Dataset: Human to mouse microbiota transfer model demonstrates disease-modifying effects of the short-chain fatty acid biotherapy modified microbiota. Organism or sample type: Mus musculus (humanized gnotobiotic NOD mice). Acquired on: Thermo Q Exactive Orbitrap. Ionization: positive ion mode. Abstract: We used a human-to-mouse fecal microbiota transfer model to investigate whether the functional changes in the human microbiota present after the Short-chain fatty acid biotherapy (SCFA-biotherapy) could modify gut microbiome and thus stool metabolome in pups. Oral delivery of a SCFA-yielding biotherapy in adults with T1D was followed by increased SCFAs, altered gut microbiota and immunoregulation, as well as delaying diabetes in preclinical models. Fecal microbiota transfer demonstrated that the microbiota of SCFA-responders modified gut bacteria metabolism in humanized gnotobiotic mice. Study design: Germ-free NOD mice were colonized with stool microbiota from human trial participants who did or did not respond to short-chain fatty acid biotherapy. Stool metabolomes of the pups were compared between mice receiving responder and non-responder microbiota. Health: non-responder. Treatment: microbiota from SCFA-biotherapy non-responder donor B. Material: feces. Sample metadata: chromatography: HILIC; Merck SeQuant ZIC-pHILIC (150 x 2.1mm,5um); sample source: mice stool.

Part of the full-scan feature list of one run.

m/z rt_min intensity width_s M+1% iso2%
186.0879 11.44 1.9e6 19 - -
263.0895 11.44 1.4e6 11 - -
372.1885 11.44 1.2e6 40 - -
435.1714 11.44 1.1e6 52 - -
249.1243 11.44 1.1e6 19 - -
454.1936 11.46 1.7e6 32 - -
241.1070 11.46 1.4e6 13 - -
632.3618 11.46 1.2e6 77 - -
251.1397 11.47 1.7e6 19 - -
394.1702 11.47 1.1e6 58 - -
331.2346 11.49 2.9e6 25 - -
322.1500 11.49 1.1e6 66 - -
434.1658 11.50 3.8e6 50 - -
380.1557 11.50 3.4e6 30 - -
283.1285 11.50 2.9e6 24 - -
344.1675 11.50 2.0e6 33 - -
371.1586 11.50 1.9e6 24 - -
206.0666 11.52 4.1e6 17 - -
391.1883 11.52 3.3e6 21 - -
188.0562 11.52 2.9e6 18 - -
224.0922 11.52 2.7e6 26 - -
228.0486 11.52 1.8e6 15 - -
418.1976 11.52 1.2e6 22 - -
174.0767 11.54 5.1e6 16 21 15
316.6850 11.54 2.4e6 86 - -
180.0773 11.54 2.3e6 13 - -
223.0930 11.54 1.8e6 20 - -
231.1343 11.54 1.4e6 18 - -
396.1290 11.54 1.2e6 52 - -
467.2041 11.54 1.2e6 29 - -
217.0690 11.55 4.9e6 29 - -
276.1441 11.55 4.2e6 17 - -
197.0540 11.55 3.5e6 15 - -
286.1417 11.55 1.5e6 19 - -
221.0927 11.55 1.1e6 25 - -
320.1628 11.57 1.7e6 13 - -
355.1621 11.57 1.4e6 29 - -
158.0452 11.58 3.6e6 20 - -
291.1277 11.58 2.3e6 17 - -
315.1180 11.60 2.3e6 18 - -
316.1386 11.60 1.2e6 43 - -
314.1238 11.61 3.3e6 40 - -
293.1136 11.61 2.8e6 26 - -
362.1436 11.61 2.0e6 36 - -
173.0562 11.61 1.6e6 16 - -
187.1162 11.61 1.1e6 14 - -
433.1829 11.61 1.0e6 54 - -
329.0847 11.63 3.2e6 72 - -
254.1143 11.63 1.4e6 31 - -
349.1607 11.63 1.4e6 59 - -
456.1487 11.63 1.2e6 52 - -
251.1031 11.64 5.1e6 15 - -
295.1656 11.64 3.6e6 16 - -
176.1287 11.64 2.3e6 17 - -
140.0822 11.64 2.3e6 15 - -
211.1063 11.64 2.2e6 15 - -
197.0927 11.64 1.9e6 20 - -
385.1720 11.64 1.2e6 25 - -
416.2142 11.64 1.2e6 24 - -
392.1908 11.64 1.1e6 24 - -
133.0723 11.64 1.1e6 10 - -
450.1610 11.64 1.0e6 58 - -
148.0972 11.66 4.6e6 33 - -
414.2029 11.66 2.7e6 18 - -
346.1806 11.66 1.7e6 17 - -
207.0870 11.66 1.3e6 25 - -
233.1134 11.66 1.2e6 28 - -
381.1877 11.67 1.9e6 16 - -
155.0543 11.67 1.5e6 11 - -
303.1194 11.67 1.3e6 53 - -
457.1814 11.69 2.1e6 20 - -
240.1234 11.69 2.0e6 16 - -
225.0874 11.69 1.6e6 26 - -
270.1091 11.69 1.2e6 19 - -
248.0593 11.70 3.3e6 17 - -
265.6564 11.70 2.1e6 16 - -
255.0970 11.70 1.6e6 18 - -
311.1545 11.70 1.3e6 29 - -
177.0876 11.73 1.9e6 33 - -
306.1190 11.75 4.5e6 34 - -
252.1083 11.75 2.0e6 32 - -
214.1083 11.75 1.9e6 21 - -
331.1290 11.75 1.6e6 28 - -
434.2271 11.75 1.5e6 20 - -
336.1286 11.75 1.2e6 54 - -
298.1414 11.75 1.1e6 21 - -
127.0505 11.76 2.9e6 14 - -
337.1610 11.76 2.1e6 24 - -
237.1457 11.76 1.9e6 15 - -
342.2110 11.78 1.4e6 15 - -
213.0875 11.78 1.1e6 18 - -
332.1932 11.80 1.5e6 34 - -
473.2837 11.81 3.5e6 17 25 -
379.1984 11.81 3.3e6 17 - -
346.1115 11.83 3.1e6 23 - -
206.0452 11.83 2.1e6 25 - -
314.1447 11.83 2.0e6 9 - -
298.1292 11.83 1.1e6 16 - -
227.1144 11.84 2.1e6 18 - -
202.1193 11.84 2.1e6 14 - -
418.2300 11.84 1.8e6 21 - -
519.7708 11.84 1.2e6 21 73 -
373.1606 11.84 1.1e6 41 - -
247.1293 11.86 5.1e6 26 - -
351.1768 11.86 2.0e6 17 - -
184.0721 11.87 5.5e6 26 - -
112.0507 11.87 3.5e6 13 - -
228.0984 11.87 3.4e6 21 - -
301.1393 11.87 1.3e6 17 - -
331.1616 11.89 4.5e6 25 17 -
502.2923 11.89 1.8e6 42 - -
230.1392 11.89 1.8e6 22 - -
146.0816 11.89 1.7e6 28 - -
220.0822 11.89 1.7e6 10 - -
229.1188 11.89 1.5e6 36 - -
300.1064 11.89 1.4e6 80 - -
222.0549 11.89 1.4e6 15 - -
417.1899 11.89 1.1e6 48 - -
357.1240 11.89 1.0e6 30 - -
344.1329 11.90 5.4e6 31 23 -
319.1503 11.90 2.6e6 27 - -
279.1077 11.90 2.6e6 18 - -
266.0760 11.90 1.7e6 15 - -
264.1448 11.90 1.4e6 26 - -
227.0644 11.90 1.1e6 17 - -
347.1243 11.93 4.3e6 28 23 -
258.1336 11.93 2.6e6 17 - -
355.1487 11.93 2.2e6 24 - -
341.1333 11.95 1.1e6 21 - -
313.1531 11.96 2.4e6 16 - -
216.0872 11.98 5.0e6 18 12 -
238.0715 11.98 3.3e6 28 - -
416.2622 11.98 1.1e6 17 - -
294.1077 11.98 1.1e6 21 - -
371.1569 11.98 1.1e6 15 - -
234.0437 12.00 1.2e6 16 - -
183.0658 12.00 1.1e6 14 - -
275.0964 12.01 4.8e6 28 - -
257.1132 12.01 2.3e6 19 - -
402.2465 12.01 1.6e6 23 - -
356.1199 12.03 5.4e6 26 - -
254.0888 12.03 5.3e6 16 - -
211.0719 12.03 4.5e6 16 - -
273.1073 12.03 3.2e6 34 - -
154.0502 12.03 1.8e6 24 - -
261.0955 12.03 1.6e6 27 - -
217.1553 12.04 2.1e6 15 - -
427.1834 12.04 2.1e6 30 - -
257.1865 12.04 1.6e6 16 - -
285.0546 12.04 1.5e6 16 - -
386.1483 12.04 1.2e6 17 - -
144.0770 12.06 2.6e6 15 - -
286.0912 12.06 2.6e6 44 - -
218.1389 12.07 1.3e6 27 - -
243.1073 12.09 1.9e6 18 - -
209.1395 12.09 1.9e6 14 - -
306.1553 12.09 1.6e6 26 - -
299.1601 12.09 1.2e6 16 - -
301.1514 12.09 1.1e6 17 - -
428.1789 12.09 1.1e6 26 - -
476.7471 12.10 1.5e6 16 65 -
646.2989 12.10 1.2e6 16 - -
172.1086 12.12 4.8e6 16 - -
168.0660 12.12 3.8e6 17 - -
240.1434 12.13 1.8e6 13 - -
363.1409 12.15 3.7e6 16 - -
260.1973 12.15 3.3e6 29 - -
187.0720 12.15 3.3e6 14 - -
345.2250 12.15 1.5e6 34 - -
164.0460 12.15 1.4e6 15 - -
404.1656 12.15 1.2e6 44 - -
310.1142 12.15 1.1e6 20 - -
313.1764 12.15 1.1e6 20 - -
380.1836 12.15 1.1e6 13 - -
304.1375 12.16 4.5e6 26 - -
204.1237 12.16 3.3e6 28 - -
323.6530 12.16 2.7e6 15 33 -
317.0846 12.16 1.6e6 39 - -
499.2034 12.16 1.3e6 55 - -
235.1085 12.16 1.3e6 11 - -
401.1667 12.16 1.1e6 67 - -
385.1230 12.16 1.0e6 21 - -
271.1412 12.18 2.0e6 15 - -
173.0426 12.18 1.9e6 26 - -
287.1604 12.18 1.8e6 16 - -
374.0415 12.18 1.8e6 16 - -
338.1456 12.18 1.8e6 26 - -
296.1130 12.18 1.2e6 21 - -
368.1925 12.18 1.0e6 8 - -
196.0611 12.19 3.2e6 21 - -
203.1032 12.21 4.1e6 18 - -
341.1461 12.21 1.6e6 18 - -
474.1594 12.21 1.2e6 77 - -
397.1359 12.22 1.8e6 16 - -
412.1734 12.22 1.3e6 23 - -
147.0768 12.22 1.1e6 18 - -
276.1083 12.24 2.8e6 23 - -
228.0331 12.24 1.7e6 21 - -
328.1046 12.24 1.4e6 24 - -
450.2567 12.24 1.2e6 33 - -
289.1530 12.25 2.8e6 16 - -
371.1936 12.25 1.4e6 14 - -
425.1776 12.27 2.1e6 15 - -
379.2080 12.27 1.7e6 20 - -
348.1424 12.27 1.3e6 23 - -
193.0713 12.27 1.2e6 26 - -
280.1047 12.28 3.0e6 48 - -
194.6321 12.28 2.2e6 20 - -
339.1166 12.28 1.2e6 15 - -
286.1423 12.30 2.0e6 19 - -
497.7580 12.30 1.6e6 20 - -
194.1030 12.30 1.5e6 32 - -
247.0798 12.30 1.5e6 36 - -
302.1215 12.30 1.2e6 29 - -
233.0639 12.31 3.4e6 21 - -
254.1504 12.31 3.1e6 14 - -
203.1397 12.31 2.7e6 15 - -
447.1599 12.31 1.4e6 16 - -
263.1123 12.31 1.1e6 15 - -
241.1299 12.33 3.9e6 16 - -
461.1749 12.33 1.6e6 25 - -
535.0838 12.33 1.5e6 12 - -
355.1622 12.33 1.1e6 20 - -
258.0973 12.34 3.7e6 35 - -
371.1441 12.34 1.8e6 27 - -
374.2401 12.36 4.1e6 16 - -
409.1822 12.36 2.9e6 21 - -
439.1932 12.36 2.6e6 15 - -
442.1929 12.36 1.4e6 15 - -
247.1404 12.38 2.5e6 14 - -
375.2369 12.38 2.0e6 14 - -
339.1547 12.38 1.5e6 49 - -
224.1286 12.38 1.3e6 34 - -
372.1432 12.38 1.1e6 34 - -
340.1629 12.39 2.9e6 16 - -
513.1015 12.39 2.7e6 16 21 -
234.1343 12.39 2.5e6 19 - -
345.1655 12.39 1.5e6 18 - -
530.1280 12.39 1.4e6 17 - -
257.0969 12.39 1.4e6 15 - -
367.1713 12.39 1.3e6 25 - -
358.1755 12.39 1.1e6 20 - -
318.1672 12.42 1.5e6 9 - -
118.0996 12.44 1.2e6 15 - -
328.1390 12.45 3.2e6 16 29 -
403.1831 12.45 3.2e6 64 - -
357.1793 12.45 2.9e6 24 - -
216.1236 12.45 2.7e6 17 - -
291.1189 12.45 1.5e6 25 - -
232.1297 12.47 3.2e6 15 - -
304.1028 12.47 2.4e6 77 - -
213.1239 12.47 2.3e6 18 - -
152.0570 12.47 2.3e6 19 - -
190.0715 12.47 1.2e6 21 - -
211.1062 12.48 3.8e6 15 - -
238.0927 12.48 2.7e6 18 - -
413.1547 12.48 2.2e6 25 - -
345.1298 12.48 1.8e6 29 - -
266.1611 12.48 1.2e6 10 - -
240.1235 12.50 4.7e6 15 - -
258.1338 12.50 4.5e6 16 - -
193.0901 12.50 4.4e6 29 21 -
343.1627 12.50 4.1e6 18 - -
214.0717 12.50 2.7e6 40 - -
407.1052 12.50 1.9e6 52 - -
267.1344 12.50 1.5e6 25 - -
131.0818 12.50 1.5e6 16 - -
253.1551 12.50 1.4e6 15 - -
307.0925 12.51 1.6e6 18 - -
260.0752 12.51 1.3e6 15 - -
202.0948 12.51 1.2e6 15 - -
513.2675 12.53 1.3e6 26 - -
366.1315 12.53 1.3e6 17 - -
245.0637 12.54 5.4e6 29 - -
271.1016 12.54 2.2e6 26 - -
348.1281 12.54 2.0e6 23 - -
262.0925 12.54 1.5e6 25 - -
316.1010 12.56 2.7e6 29 - -
148.0971 12.56 2.6e6 25 - -
183.0963 12.56 1.5e6 18 - -
361.2085 12.56 1.2e6 30 - -
323.1605 12.56 1.1e6 18 - -
279.1338 12.56 1.1e6 9 - -
187.0587 12.57 1.3e6 28 - -
430.1939 12.57 1.2e6 29 - -
167.0820 12.57 1.1e6 15 - -
268.0926 12.59 3.1e6 38 - -
116.0855 12.59 2.9e6 8 - -
201.0876 12.59 2.7e6 48 - -
116.0637 12.60 3.0e6 15 - -
173.0925 12.60 2.3e6 31 - -
370.1111 12.60 1.9e6 15 - -
312.1556 12.60 1.5e6 18 - -
359.1620 12.60 1.4e6 20 - -
295.1261 12.60 1.4e6 30 - -
327.1577 12.60 1.3e6 20 - -
191.1114 12.60 1.0e6 36 - -
314.2079 12.60 1.0e6 49 - -
116.0794 12.62 4.6e6 15 - -
473.2845 12.62 2.9e6 41 - -
116.0602 12.62 2.4e6 12 - -
367.1504 12.62 2.3e6 27 - -
246.0376 12.62 1.7e6 17 - -
116.0391 12.62 1.6e6 11 - -
223.0818 12.62 1.5e6 37 - -
197.1009 12.62 1.1e6 13 - -
427.2449 12.62 1.1e6 12 - -
302.1363 12.63 4.3e6 20 18 -
244.1296 12.63 3.2e6 20 - -
117.0680 12.63 2.3e6 14 - -
323.1912 12.63 1.6e6 18 - -
494.2637 12.63 1.1e6 28 - -
371.1813 12.63 1.1e6 27 - -
132.0657 12.63 1.1e6 9 - -
176.1285 12.65 4.5e6 13 - -
381.1654 12.65 1.7e6 27 - -
379.1715 12.65 1.6e6 42 - -
374.1444 12.65 1.4e6 37 - -
168.9465 12.65 1.2e6 45 - -
121.0813 12.65 1.2e6 13 - -
273.1448 12.66 5.6e6 21 - -
411.0574 12.66 4.0e6 62 - -
138.0527 12.66 2.4e6 14 - -
224.0557 12.68 2.6e6 16 - -
219.1343 12.68 2.6e6 26 - -
257.1374 12.68 2.4e6 25 36 -
231.1343 12.68 2.3e6 9 - -
245.1135 12.68 2.1e6 51 - -
284.0995 12.68 1.7e6 21 - -
390.1878 12.68 1.1e6 11 - -
219.1065 12.68 1.1e6 21 - -
233.1135 12.69 2.5e6 42 - -
327.1916 12.69 1.3e6 15 - -
116.0870 12.71 4.2e6 10 - -
116.0778 12.71 3.9e6 16 - -
289.1392 12.71 3.8e6 28 - -
299.1363 12.71 3.1e6 15 - -
171.0961 12.71 2.8e6 15 - -
259.0924 12.71 2.3e6 27 - -
118.0748 12.71 2.3e6 15 - -
380.1814 12.71 2.0e6 20 - -
383.1543 12.71 1.9e6 25 - -
229.1551 12.71 1.4e6 12 - -
331.1501 12.71 1.2e6 17 - -
375.1395 12.72 3.7e6 25 - -
255.1070 12.72 3.2e6 22 - -
240.1343 12.72 2.4e6 21 - -
311.1236 12.72 2.0e6 21 - -
178.1078 12.74 5.0e6 18 - -
214.1191 12.74 1.9e6 16 - -
433.0394 12.75 1.3e6 51 - -
242.1139 12.77 4.2e6 18 - -
292.1394 12.77 3.9e6 28 - -
298.1155 12.77 3.8e6 27 - -
340.1868 12.77 1.1e6 16 - -
384.1527 12.77 1.1e6 27 - -
292.1034 12.78 4.3e6 19 - -
365.1730 12.78 2.4e6 21 - -
186.1130 12.78 2.0e6 13 - -
347.2293 12.78 2.0e6 14 - -
337.1621 12.78 1.6e6 17 - -
366.1773 12.78 1.4e6 16 - -
447.1733 12.78 1.0e6 19 - -
189.0875 12.80 2.7e6 15 - -
398.1566 12.80 1.9e6 20 - -
240.1079 12.81 3.0e6 33 - -
701.4938 12.81 2.1e6 117 49 -
215.0532 12.81 2.0e6 22 - -
427.1848 12.81 1.3e6 24 - -
265.1116 12.81 1.1e6 22 - -
391.1847 12.83 2.7e6 29 - -
267.0979 12.83 2.4e6 17 - -
375.1755 12.83 2.3e6 19 - -
275.0744 12.83 1.6e6 59 - -
175.0799 12.83 1.5e6 21 - -
347.1803 12.83 1.1e6 31 - -
376.1425 12.83 1.0e6 9 - -
198.0879 12.84 4.9e6 20 - -
347.1246 12.84 4.0e6 37 - -
210.1130 12.84 2.2e6 16 - -
210.0978 12.84 1.2e6 15 - -
270.1196 12.84 1.1e6 32 - -
260.1972 12.86 5.3e6 20 16 -
255.1458 12.86 1.1e6 22 - -
143.0819 12.87 2.1e6 14 - -
432.1482 12.87 1.6e6 22 - -
397.1226 12.87 1.6e6 16 - -
174.0876 12.89 4.3e6 14 - -
269.1131 12.89 3.9e6 18 - -
317.2188 12.89 2.2e6 21 - -
387.1768 12.89 1.7e6 22 - -
470.1876 12.91 4.9e6 45 - -
160.1515 12.91 4.5e6 12 - -
426.2108 12.91 2.4e6 15 - -
226.0823 12.91 2.1e6 20 - -
311.1594 12.91 1.7e6 21 - -
397.1605 12.91 1.3e6 33 - -
322.6723 12.92 1.8e6 17 - -
184.0721 12.92 1.5e6 12 - -
393.1878 12.92 1.2e6 45 - -
